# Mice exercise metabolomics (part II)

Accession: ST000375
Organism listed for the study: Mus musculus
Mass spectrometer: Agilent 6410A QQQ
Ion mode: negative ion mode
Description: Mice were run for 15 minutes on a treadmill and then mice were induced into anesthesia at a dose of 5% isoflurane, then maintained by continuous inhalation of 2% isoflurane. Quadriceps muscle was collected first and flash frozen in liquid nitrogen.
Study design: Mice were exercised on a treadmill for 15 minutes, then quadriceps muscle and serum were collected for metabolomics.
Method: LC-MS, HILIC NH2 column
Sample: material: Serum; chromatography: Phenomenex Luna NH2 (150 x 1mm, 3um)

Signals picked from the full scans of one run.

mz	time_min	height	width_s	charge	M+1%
317.167	32.67	2.4e3	57	-	-
275.122	32.67	2.2e3	7	-	-
339.199	32.67	1.3e3	15	-	-
521.277	32.67	1.3e3	12	-	-
351.217	32.70	1.9e3	10	-	-
505.273	32.70	1.6e3	26	-	-
495.254	32.70	1.2e3	11	-	-
275.115	32.72	2.1e3	14	-	-
431.231	32.72	2.0e3	9	-	-
273.139	32.72	2.0e3	16	-	-
447.241	32.72	1.9e3	38	1	38
173.049	32.72	1.9e3	29	-	-
361.194	32.72	1.8e3	10	-	-
213.192	32.72	1.7e3	9	-	-
461.245	32.72	1.5e3	12	-	-
226.923	32.72	1.4e3	74	-	-
479.258	32.72	1.3e3	40	-	-
295.169	32.72	1.3e3	62	-	-
301.159	32.72	1.3e3	6	-	-
517.277	32.72	1.3e3	18	-	-
565.308	32.72	1.2e3	40	-	-
421.221	32.74	1.9e3	36	-	-
359.186	32.74	1.8e3	33	-	-
523.287	32.74	1.5e3	9	-	-
519.279	32.74	1.5e3	46	-	-
525.272	32.74	1.3e3	11	-	-
197.003	32.74	1.2e3	60	-	-
215.101	32.75	2.0e3	48	-	-
357.197	32.75	1.6e3	18	-	-
491.267	32.75	1.5e3	45	-	-
415.224	32.75	1.4e3	9	-	-
493.260	32.77	1.8e3	46	-	-
185.094	32.77	1.8e3	11	-	-
279.166	32.77	1.3e3	19	-	-
243.125	32.77	1.3e3	7	-	-
465.246	32.79	1.6e3	19	-	-
343.186	32.79	1.4e3	5	-	-
169.093	32.79	1.4e3	34	-	-
393.206	32.79	1.2e3	13	-	-
259.129	32.80	1.7e3	10	-	-
225.098	32.80	1.5e3	7	-	-
539.284	32.80	1.5e3	45	-	-
277.143	32.80	1.3e3	7	-	-
503.263	32.80	1.2e3	12	-	-
187.105	32.82	1.8e3	90	-	-
463.239	32.82	1.8e3	32	-	-
487.263	32.84	1.3e3	7	-	-
507.281	32.85	1.4e3	25	-	-
417.222	32.87	2.0e3	18	-	-
435.231	32.87	2.0e3	79	-	-
110.982	32.87	1.3e3	8	-	-
481.250	32.87	1.3e3	8	-	-
453.247	32.87	1.2e3	9	-	-
291.134	32.87	1.2e3	11	-	-
213.191	32.89	1.9e3	11	-	-
489.275	32.89	1.6e3	20	-	-
143.078	32.89	1.3e3	23	-	-
371.184	32.89	1.3e3	7	-	-
549.298	32.90	1.3e3	55	-	-
134.981	32.90	1.3e3	161	-	-
551.296	32.90	1.3e3	27	-	-
275.123	32.92	2.2e3	7	-	-
361.192	32.92	2.1e3	23	-	-
273.136	32.92	1.9e3	13	-	-
469.246	32.92	1.2e3	11	-	-
417.080	32.94	1.9e3	30	-	-
136.997	32.94	1.3e3	21	-	-
186.981	32.95	2.2e3	109	-	-
217.112	32.95	1.5e3	18	-	-
209.077	32.97	2.3e3	105	-	-
419.217	32.97	1.7e3	24	-	-
98.959	32.97	1.4e3	68	-	-
415.223	32.97	1.3e3	12	-	-
243.128	32.99	1.4e3	6	-	-
475.265	32.99	1.3e3	10	-	-
280.989	32.99	1.2e3	14	-	-
185.092	33.00	2.2e3	39	-	-
495.255	33.00	1.2e3	6	-	-
259.126	33.02	2.1e3	67	-	-
289.132	33.02	1.6e3	19	-	-
477.255	33.02	1.6e3	27	-	-
275.151	33.02	1.3e3	23	-	-
349.190	33.02	1.3e3	21	-	-
481.246	33.04	1.4e3	22	-	-
393.213	33.04	1.3e3	11	-	-
122.975	33.04	1.2e3	67	-	-
133.005	33.05	1.3e3	28	-	-
330.993	33.05	1.3e3	24	-	-
211.139	33.05	1.2e3	68	-	-
275.118	33.07	2.1e3	9	-	-
194.913	33.07	1.8e3	5	-	-
363.188	33.07	1.4e3	9	-	-
289.137	33.09	1.8e3	24	-	-
331.160	33.09	1.7e3	5	-	-
465.249	33.09	1.7e3	8	-	-
467.250	33.09	1.6e3	22	-	-
180.998	33.09	1.5e3	37	-	-
487.265	33.09	1.2e3	14	-	-
387.204	33.10	1.8e3	56	-	-
243.131	33.10	1.5e3	10	-	-
465.241	33.10	1.4e3	8	-	-
453.233	33.10	1.3e3	14	-	-
341.119	33.12	1.6e3	14	-	-
419.216	33.14	1.7e3	8	-	-
299.155	33.14	1.6e3	8	-	-
143.079	33.14	1.5e3	8	-	-
258.929	33.14	1.4e3	115	-	-
429.228	33.14	1.3e3	6	-	-
343.183	33.14	1.3e3	18	-	-
371.194	33.14	1.3e3	13	-	-
349.186	33.14	1.3e3	7	-	-
301.161	33.14	1.2e3	9	-	-
351.219	33.15	1.8e3	16	-	-
523.281	33.15	1.6e3	41	-	-
286.919	33.15	1.5e3	60	-	-
337.207	33.15	1.4e3	30	-	-
415.227	33.15	1.3e3	8	-	-
301.156	33.17	1.3e3	13	-	-
367.363	33.17	1.2e3	54	-	-
315.162	33.19	1.6e3	12	-	-
445.239	33.19	1.5e3	10	-	-
395.216	33.19	1.3e3	10	-	-
297.255	33.19	1.2e3	6	-	-
479.255	33.19	1.2e3	12	-	-
259.129	33.20	1.9e3	6	-	-
357.193	33.20	1.7e3	42	-	-
451.236	33.20	1.7e3	27	-	-
503.263	33.20	1.4e3	10	-	-
411.217	33.20	1.3e3	11	-	-
495.262	33.20	1.2e3	10	-	-
224.925	33.22	1.9e3	95	-	-
331.163	33.22	1.7e3	5	-	-
463.245	33.22	1.6e3	18	-	-
176.991	33.22	1.5e3	45	-	-
215.101	33.24	1.7e3	11	-	-
419.221	33.24	1.6e3	18	-	-
539.281	33.24	1.5e3	36	-	-
581.314	33.24	1.2e3	9	-	-
435.238	33.25	1.6e3	10	-	-
505.272	33.27	1.8e3	39	-	-
461.252	33.27	1.5e3	17	-	-
407.200	33.29	2.1e3	11	-	-
465.243	33.29	1.7e3	5	-	-
475.268	33.29	1.5e3	12	-	-
143.077	33.29	1.4e3	19	-	-
349.195	33.29	1.3e3	16	-	-
361.197	33.30	1.9e3	4	-	-
279.164	33.30	1.5e3	61	-	-
473.278	33.32	2.3e3	27	-	-
489.269	33.32	1.9e3	34	-	-
230.992	33.32	1.6e3	13	-	-
507.284	33.32	1.2e3	8	-	-
303.152	33.32	1.2e3	19	-	-
447.239	33.34	1.9e3	33	-	-
139.083	33.34	1.2e3	43	-	-
226.924	33.35	1.8e3	73	-	-
419.214	33.35	1.8e3	18	-	-
325.185	33.35	1.7e3	14	-	-
535.280	33.35	1.3e3	8	-	-
431.232	33.37	2.0e3	37	-	-
481.254	33.37	1.5e3	12	-	-
507.277	33.37	1.3e3	29	-	-
315.159	33.39	1.4e3	21	-	-
359.189	33.40	1.7e3	13	-	-
379.201	33.40	1.5e3	11	-	-
282.259	33.40	1.4e3	101	-	-
519.277	33.40	1.3e3	29	-	-
194.914	33.42	2.2e3	7	-	-
173.048	33.42	1.9e3	32	-	-
493.264	33.42	1.7e3	9	-	-
415.231	33.42	1.4e3	18	-	-
495.256	33.42	1.2e3	7	-	-
359.183	33.44	2.2e3	18	-	-
421.222	33.44	2.0e3	23	-	-
465.247	33.44	1.7e3	56	-	-
377.203	33.44	1.4e3	53	-	-
467.249	33.44	1.3e3	10	-	-
489.276	33.45	1.6e3	16	-	-
509.273	33.45	1.5e3	16	-	-
141.024	33.49	1.8e3	6	-	-
299.165	33.49	1.6e3	16	-	-
341.117	33.49	1.4e3	16	-	-
225.100	33.49	1.4e3	8	-	-
286.108	33.49	1.3e3	16	-	-
431.235	33.50	2.2e3	11	-	-
155.076	33.50	2.2e3	14	-	-
409.212	33.50	1.8e3	41	-	-
289.136	33.50	1.8e3	23	-	-
331.163	33.50	1.7e3	15	-	-
509.279	33.50	1.4e3	13	-	-
277.143	33.50	1.3e3	6	-	-
459.248	33.52	1.3e3	13	-	-
259.127	33.54	2.2e3	22	-	-
401.210	33.54	1.5e3	17	-	-
339.191	33.54	1.4e3	24	-	-
205.062	33.54	1.3e3	37	-	-
393.204	33.54	1.3e3	8	-	-
295.167	33.54	1.2e3	11	-	-
292.898	33.55	1.3e3	39	-	-
533.291	33.55	1.3e3	14	-	-
